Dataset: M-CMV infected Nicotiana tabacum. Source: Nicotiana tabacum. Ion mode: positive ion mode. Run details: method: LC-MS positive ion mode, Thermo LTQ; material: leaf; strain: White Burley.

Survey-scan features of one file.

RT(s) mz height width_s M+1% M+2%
34 532.9 3.0e4 4 - -
34 618.8 2.5e4 4 - -
34 531.9 2.5e4 3 - -
34 480.3 2.4e4 1 - -
34 761.4 2.3e4 4 - -
34 597.4 2.1e4 3 - -
34 789.8 2.0e4 8 - -
34 478.2 1.9e4 3 - -
34 712.0 1.8e4 5 - -
34 439.1 1.7e4 3 - -
34 832.6 1.7e4 8 - -
34 796.9 1.7e4 6 - -
34 274.9 1.7e4 5 - -
34 268.9 1.7e4 4 - -
34 685.2 1.6e4 4 - -
34 738.8 1.5e4 3 - -
34 935.1 1.5e4 4 - -
34 739.7 1.4e4 4 - -
34 638.0 1.3e4 3 - -
34 782.4 1.3e4 3 - -
34 415.1 1.1e4 6 - -
34 273.8 1.1e4 4 - -
34 245.1 9.9e3 7 - -
34 440.6 9.7e3 6 - -
34 347.8 3.2e4 5 - -
34 485.0 2.9e4 5 - -
34 280.5 2.6e4 3 - -
34 554.6 2.6e4 4 52 -
34 377.9 2.4e4 2 - -
34 820.9 2.3e4 3 33 -
34 689.1 2.0e4 5 - -
34 256.3 2.0e4 6 - -
34 691.2 1.7e4 7 - -
34 697.1 1.7e4 7 - -
34 288.0 1.4e4 5 - -
34 429.1 1.3e4 6 - -
34 556.1 1.3e4 4 - -
34 272.4 1.2e4 4 - -
34 493.6 9.3e3 3 - -
34 464.1 9.3e3 5 - -
35 362.1 5.4e4 6 - -
35 380.5 4.7e4 6 - -
35 484.1 3.9e4 4 - -
35 175.9 3.8e4 6 - -
35 419.4 3.6e4 5 - -
35 734.9 3.5e4 3 - -
35 371.2 3.3e4 3 - -
35 408.6 2.9e4 4 - -
35 610.4 2.7e4 4 - -
35 482.2 2.6e4 3 - -
35 720.0 2.3e4 6 - -
35 467.2 2.3e4 5 - -
35 657.2 2.1e4 4 - -
35 412.3 1.9e4 3 - -
35 889.0 1.9e4 6 83 -
35 525.7 1.8e4 5 - -
35 288.8 1.7e4 6 - -
35 516.4 1.6e4 5 - -
35 809.2 1.6e4 4 - -
35 634.2 1.5e4 5 - -
35 587.1 1.4e4 3 - -
35 914.6 1.4e4 3 - -
35 432.1 1.3e4 6 - -
35 255.2 1.3e4 3 - -
35 613.2 1.2e4 3 - -
35 535.3 1.1e4 3 - -
35 296.5 1.0e4 4 - -
35 521.2 9.9e3 5 - -
35 573.1 4.6e4 6 45 -
35 254.1 3.9e4 6 - -
35 204.1 3.2e4 7 - -
35 443.1 3.0e4 4 - -
35 427.8 2.4e4 3 - -
35 819.0 2.1e4 1 - -
35 933.8 2.0e4 2 - -
35 505.8 2.0e4 6 - -
35 503.0 1.8e4 9 - -
35 877.7 1.7e4 6 - -
35 655.5 1.6e4 2 - -
35 462.1 1.4e4 7 - -
35 617.2 1.3e4 6 - -
35 859.7 1.2e4 2 - -
35 747.9 1.1e4 4 - -
35 278.2 3.8e4 3 - -
35 491.7 2.5e4 3 - -
35 476.8 2.2e4 3 - -
35 498.7 2.2e4 5 - -
35 988.7 2.1e4 2 - -
35 768.9 2.1e4 5 - -
35 618.2 2.0e4 2 - -
35 834.0 2.0e4 5 - -
35 416.1 1.7e4 8 - -
35 972.4 1.6e4 4 - -
35 934.4 1.4e4 4 - -
35 524.1 1.4e4 3 - -
35 849.7 1.3e4 4 - -
35 891.8 1.3e4 3 - -
35 349.5 1.2e4 3 - -
35 828.8 8.9e3 4 - -
36 317.2 4.3e4 5 26 -
